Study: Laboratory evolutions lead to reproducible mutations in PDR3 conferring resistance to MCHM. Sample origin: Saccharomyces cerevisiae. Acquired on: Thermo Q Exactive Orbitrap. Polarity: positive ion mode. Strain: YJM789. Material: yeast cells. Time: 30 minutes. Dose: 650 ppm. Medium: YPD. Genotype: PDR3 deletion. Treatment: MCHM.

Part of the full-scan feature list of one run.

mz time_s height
249.674 142 3.1e5
277.115 142 2.9e5
400.183 142 2.9e5
602.242 142 2.7e5
376.146 142 2.1e5
631.271 142 1.9e5
230.150 142 1.4e5
640.295 143 1.7e6
453.720 143 1.5e6
399.193 143 1.3e6
652.300 143 9.3e5
390.693 143 7.8e5
441.702 143 7.2e5
662.275 143 6.5e5
321.141 143 6.3e5
405.686 143 4.6e5
318.055 143 3.7e5
464.711 143 3.5e5
730.338 143 1.8e5
85.029 143 1.7e5
104.031 143 1.6e5
394.194 143 1.7e6
139.575 143 1.6e6
319.645 143 1.4e6
212.140 143 1.2e6
547.269 143 1.1e6
448.168 143 8.8e5
219.134 143 6.3e5
336.228 143 6.1e5
261.037 143 5.6e5
135.582 143 5.4e5
115.069 143 5.3e5
217.155 143 5.2e5
638.282 143 4.7e5
213.124 143 4.7e5
136.584 143 4.6e5
102.079 143 4.4e5
243.027 143 4.4e5
191.626 143 4.2e5
289.643 143 3.2e5
116.573 143 2.9e5
127.087 143 2.4e5
127.579 143 2.3e5
406.157 143 1.6e5
240.098 143 1.6e5
183.989 143 1.1e5
402.199 144 1.9e6
287.077 144 1.7e6
469.715 144 1.3e6
197.092 144 7.6e5
235.671 144 6.6e5
558.253 144 5.7e5
201.148 144 4.9e5
342.156 144 4.8e5
610.782 144 4.8e5
173.202 144 3.2e5
127.039 144 3.2e5
195.111 144 2.6e5
582.823 144 2.2e5
113.964 144 2.0e5
248.138 144 1.7e5
61.043 144 1.2e5
190.993 144 1.2e5
247.140 145 1.8e6
434.196 145 1.1e6
168.082 145 8.4e5
130.534 145 7.9e5
505.731 145 6.7e5
152.071 145 6.1e5
124.074 145 4.9e5
239.114 145 4.8e5
242.666 145 4.3e5
392.185 145 4.2e5
373.281 145 4.2e5
229.658 145 3.6e5
204.137 145 3.1e5
224.988 145 2.7e5
227.983 145 2.0e5
178.071 145 1.8e5
178.991 145 1.5e5
195.994 145 1.4e5
88.076 146 2.0e6
95.084 146 1.9e6
228.663 146 1.7e6
72.082 146 1.5e6
279.128 146 1.2e6
110.522 146 1.2e6
170.093 146 1.2e6
252.133 146 1.1e6
65.074 146 1.1e6
215.655 146 9.9e5
184.619 146 9.2e5
334.180 146 8.3e5
259.140 146 7.1e5
203.140 146 6.8e5
140.068 146 5.5e5
695.379 146 4.4e5
221.624 146 3.4e5
208.647 147 2.5e6
132.555 147 2.4e6
244.658 147 2.0e6
123.075 147 1.8e6
436.691 147 1.8e6
123.079 147 1.6e6
112.041 147 1.6e6
193.132 147 1.4e6
194.140 147 1.3e6
230.661 147 1.1e6
251.666 147 9.6e5
222.650 147 8.9e5
120.081 147 8.2e5
258.661 147 8.2e5
131.574 147 7.8e5
58.066 147 6.8e5
359.265 147 6.7e5
202.119 147 6.5e5
273.168 147 6.2e5
224.624 147 3.9e5
122.068 147 3.4e5
287.172 147 3.3e5
263.174 147 2.6e6
207.640 147 2.5e6
163.595 147 2.4e6
145.170 147 2.3e6
266.110 147 2.2e6
301.669 147 1.9e6
86.076 147 1.8e6
237.650 147 1.6e6
172.121 147 1.5e6
221.643 147 1.5e6
86.097 147 1.3e6
347.168 147 1.2e6
81.045 147 1.2e6
250.153 147 1.2e6
163.098 147 1.0e6
212.121 147 9.9e5
59.048 147 9.5e5
257.174 147 9.3e5
251.653 147 9.1e5
192.106 147 8.9e5
461.717 147 8.5e5
81.521 147 7.9e5
229.652 147 7.8e5
140.082 147 7.4e5
263.635 147 7.3e5
294.181 147 6.5e5
143.118 147 6.4e5
326.183 147 5.9e5
243.650 147 5.7e5
567.248 147 5.4e5
54.035 147 5.2e5
185.608 147 4.4e5
290.146 147 3.9e5
237.158 147 2.8e5
138.066 147 2.5e5
131.104 148 2.7e6
230.621 148 2.5e6
345.225 148 2.2e6
82.053 148 1.3e6
109.076 148 1.3e6
166.121 148 1.3e6
209.127 148 1.2e6
145.577 148 6.8e5
95.061 148 6.1e5
131.129 148 5.9e5
71.069 148 5.7e5
179.626 148 4.3e5
391.284 148 2.9e5
523.343 149 2.6e6
129.114 149 2.6e6
88.562 149 1.7e6
60.056 149 1.4e6
106.087 149 1.3e6
447.198 149 1.2e6
65.560 149 1.2e6
97.069 149 1.2e6
87.080 149 8.4e5
86.073 149 8.1e5
178.059 149 6.5e5
114.103 149 3.5e5
74.066 149 2.8e5
257.161 150 2.0e6
197.101 150 1.7e6
128.077 150 1.4e6
73.064 150 9.3e5
157.109 150 8.3e5
195.129 150 5.9e5
327.190 150 4.9e5
291.130 150 4.8e5
292.198 150 4.2e5
275.044 150 3.7e5
331.190 150 3.0e5
254.630 150 2.7e5
222.614 151 2.5e6
428.262 151 1.9e6
168.077 151 1.8e6
214.051 151 1.2e6
127.069 151 1.0e6
175.103 151 7.4e5
317.219 151 6.3e5
136.056 151 5.5e5
427.095 151 4.2e5
274.188 151 2.2e6
205.073 151 1.3e6
223.625 151 9.9e5
236.642 151 6.0e5
419.192 151 4.5e5
613.159 151 4.4e5
332.331 151 2.0e5
137.598 152 2.7e6
56.050 152 2.0e6
450.251 152 1.8e6
137.091 152 1.4e6
181.126 152 1.4e6
314.674 152 1.2e6
201.627 152 7.6e5
156.587 152 6.4e5
171.113 152 5.8e5
389.240 152 5.8e5
247.038 152 5.2e5
743.191 152 5.2e5
138.099 152 3.8e5
198.066 152 3.7e5
409.139 152 2.8e5
223.640 152 2.0e5
101.108 153 1.6e6
408.199 153 1.3e6
95.073 153 1.1e6
391.186 153 8.6e5
92.586 153 7.2e5
115.586 153 5.0e5
131.084 153 4.5e5
95.576 153 4.2e5
447.227 153 3.8e5
82.066 153 3.2e5
235.170 153 3.0e5
407.142 153 2.8e5
293.218 153 2.7e5
160.061 153 2.7e5
341.266 153 2.3e5
72.073 154 2.2e6
51.560 154 9.8e5
222.645 154 7.4e5
171.574 154 7.0e5
169.595 154 6.7e5
338.182 154 5.4e5
200.632 154 4.7e5
260.172 154 3.6e5
72.070 154 3.6e5
117.139 154 3.6e5
231.066 154 2.3e5
166.108 155 2.6e6
195.603 155 1.9e6
331.209 155 1.0e6
361.183 155 8.1e5
209.637 155 7.3e5
134.094 155 7.0e5
197.076 155 4.3e5
568.837 155 3.9e5
124.087 155 3.5e5
547.400 155 3.2e5
112.076 155 2.2e5
383.720 155 2.0e5
147.165 155 1.8e5
243.102 155 1.6e5
264.661 155 2.6e6
144.108 155 1.8e6
556.321 155 1.7e6
528.315 155 1.4e6
143.100 155 1.3e6
447.068 155 1.3e6
123.089 155 1.1e6
124.096 155 1.1e6
121.069 155 1.0e6
275.071 155 8.1e5
390.198 155 5.7e5
111.056 155 5.0e5
230.642 155 4.2e5
476.211 155 4.2e5
241.130 155 4.0e5
459.743 155 3.5e5
237.638 155 3.0e5
103.579 155 2.8e5
233.125 155 2.8e5
214.119 155 2.6e5
418.266 155 2.3e5
283.140 155 2.2e5
117.067 155 1.8e5
145.050 155 1.6e5
238.609 156 2.4e6
188.176 156 1.6e6
249.145 156 1.2e6
310.176 156 1.0e6
133.061 156 8.7e5
472.708 156 7.2e5
114.055 156 5.2e5
176.105 156 4.1e5
178.071 156 4.1e5
79.990 156 3.0e5
132.589 156 2.7e5
157.061 156 2.7e5
136.076 156 2.6e5
497.283 156 2.5e5
295.160 156 2.3e5
256.176 156 2.0e5
131.053 156 1.7e5
224.606 157 2.5e6
98.985 157 2.4e6
155.592 157 1.3e6
167.093 157 7.8e5
236.648 157 5.9e5
224.038 157 5.5e5
324.059 157 5.3e5
124.016 157 4.6e5
188.121 157 4.6e5
448.204 157 4.6e5
472.288 157 4.2e5
724.380 157 4.2e5
459.600 157 3.8e5
403.231 157 2.7e5
536.730 157 2.6e5
307.133 157 2.2e5
308.687 158 2.2e6
202.598 158 1.7e6
231.601 158 1.5e6
411.235 158 1.0e6
343.185 158 8.7e5
243.158 158 7.6e5
253.117 158 7.3e5
416.196 158 6.8e5
526.225 158 5.6e5
397.220 158 4.5e5
724.410 158 4.4e5
374.240 158 3.9e5
573.818 158 3.3e5
375.236 158 2.7e5
600.268 158 2.5e5
172.619 158 2.0e5
269.137 158 1.9e5
180.087 158 1.9e5
152.105 159 2.5e6
242.562 159 1.1e6
303.203 159 1.0e6
301.667 159 1.0e6
223.635 159 6.4e5
249.619 159 5.0e5
199.624 159 3.7e5
335.643 159 3.3e5
250.166 159 3.0e5
207.111 159 2.4e5
151.079 159 2.1e5
145.170 159 1.9e5
102.533 159 1.9e5
285.120 159 2.0e6
717.890 159 1.8e6
292.625 159 1.7e6
337.198 159 7.7e5
266.148 159 5.8e5
278.676 159 4.8e5
235.142 159 3.5e5
217.105 159 2.5e5
496.747 159 2.4e5
229.635 159 2.2e5
272.161 159 2.0e5
174.118 160 2.7e6
188.116 160 1.9e6
160.085 160 1.6e6
319.162 160 1.4e6
271.104 160 1.3e6
337.172 160 1.1e6
438.738 160 1.0e6
221.109 160 8.2e5
553.766 160 7.1e5
169.090 160 5.9e5
209.619 160 5.6e5
375.224 160 4.6e5
361.701 160 4.5e5
313.649 160 3.3e5
318.130 160 3.3e5
313.187 160 2.8e5
216.632 160 2.2e5
222.614 161 1.8e6
146.081 161 1.7e6
363.711 161 1.6e6
379.694 161 1.5e6
145.097 161 1.4e6
237.619 161 1.2e6
192.598 161 1.2e6
347.229 161 9.5e5
252.637 161 9.2e5
414.235 161 8.5e5
584.341 161 8.3e5
120.081 161 6.8e5
114.563 161 6.6e5
194.632 161 6.5e5
655.379 161 5.2e5
177.103 161 4.6e5
238.148 161 4.2e5
406.225 161 4.1e5
198.088 161 3.9e5
